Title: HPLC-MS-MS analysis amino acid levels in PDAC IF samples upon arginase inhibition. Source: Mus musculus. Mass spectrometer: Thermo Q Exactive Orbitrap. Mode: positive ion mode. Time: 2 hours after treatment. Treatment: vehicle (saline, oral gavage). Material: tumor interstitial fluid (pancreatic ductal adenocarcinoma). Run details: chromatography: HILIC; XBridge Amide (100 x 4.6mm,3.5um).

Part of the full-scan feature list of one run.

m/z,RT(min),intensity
261.131,4.66,3.8e5
475.324,4.66,1.1e5
297.201,4.66,7.5e4
193.158,4.66,7.0e4
165.113,4.66,5.0e4
314.798,4.66,4.3e4
300.822,4.66,3.4e4
167.081,4.66,2.9e4
398.312,4.68,8.6e4
125.090,4.68,3.8e4
194.117,4.68,3.4e4
447.346,4.68,3.4e4
362.241,4.68,2.8e4
358.367,4.73,2.3e5
217.104,4.73,1.8e5
127.073,4.73,4.3e4
125.082,4.73,4.2e4
298.824,4.76,6.6e4
100.039,4.76,4.1e4
399.775,4.76,3.1e4
84.057,4.85,9.3e4
286.248,4.88,1.1e5
372.258,4.88,9.1e4
127.123,4.88,4.3e4
302.243,4.88,4.1e4
325.843,4.90,1.4e5
309.869,4.90,8.0e4
442.768,4.90,5.6e4
164.967,4.90,5.5e4
111.066,4.90,5.2e4
112.062,4.90,5.1e4
226.890,4.90,3.6e4
141.913,4.93,1.9e5
180.109,4.93,1.2e5
107.967,4.93,9.0e4
453.343,4.93,8.0e4
242.864,4.93,7.0e4
316.320,4.93,6.0e4
410.820,4.93,5.3e4
429.372,4.93,5.0e4
444.331,4.93,4.4e4
166.097,4.93,4.3e4
438.378,4.93,4.2e4
380.336,4.93,3.1e4
343.815,4.93,3.0e4
80.037,4.93,2.9e4
79.029,4.95,4.8e5
123.941,4.95,4.4e5
240.866,4.95,3.4e5
224.892,4.95,2.6e5
192.170,4.95,2.0e5
330.336,4.95,1.2e5
341.817,4.95,1.2e5
416.284,4.95,1.1e5
208.918,4.95,9.2e4
426.794,4.95,8.0e4
437.214,4.95,5.5e4
192.069,4.95,5.5e4
148.993,4.95,4.8e4
488.357,4.95,4.5e4
482.404,4.95,4.4e4
394.352,4.95,4.4e4
83.035,4.95,3.5e4
125.939,4.95,3.1e4
327.841,4.95,3.0e4
468.388,4.95,3.0e4
254.159,4.95,2.9e4
424.363,4.95,2.9e4
150.055,4.95,2.9e4
460.311,4.98,1.3e5
466.175,4.98,4.4e4
194.066,4.98,4.3e4
182.081,4.98,4.1e4
190.923,4.98,3.4e4
207.124,5.00,1.2e5
177.039,5.00,4.4e4
346.331,5.02,5.5e5
318.300,5.02,1.2e5
374.362,5.02,8.6e4
481.240,5.02,7.9e4
356.352,5.02,6.5e4
141.102,5.02,6.0e4
253.133,5.02,5.9e4
86.024,5.02,4.0e4
143.081,5.02,3.8e4
230.140,5.02,3.6e4
209.138,5.02,3.6e4
290.243,5.02,3.4e4
451.305,5.02,3.3e4
288.289,5.05,3.1e5
99.055,5.07,5.9e4
122.071,5.07,4.7e4
83.034,5.07,4.1e4
314.217,5.10,2.8e5
270.191,5.10,1.6e5
253.164,5.10,1.1e5
246.152,5.10,9.7e4
250.201,5.10,9.0e4
274.274,5.10,7.4e4
314.181,5.10,6.9e4
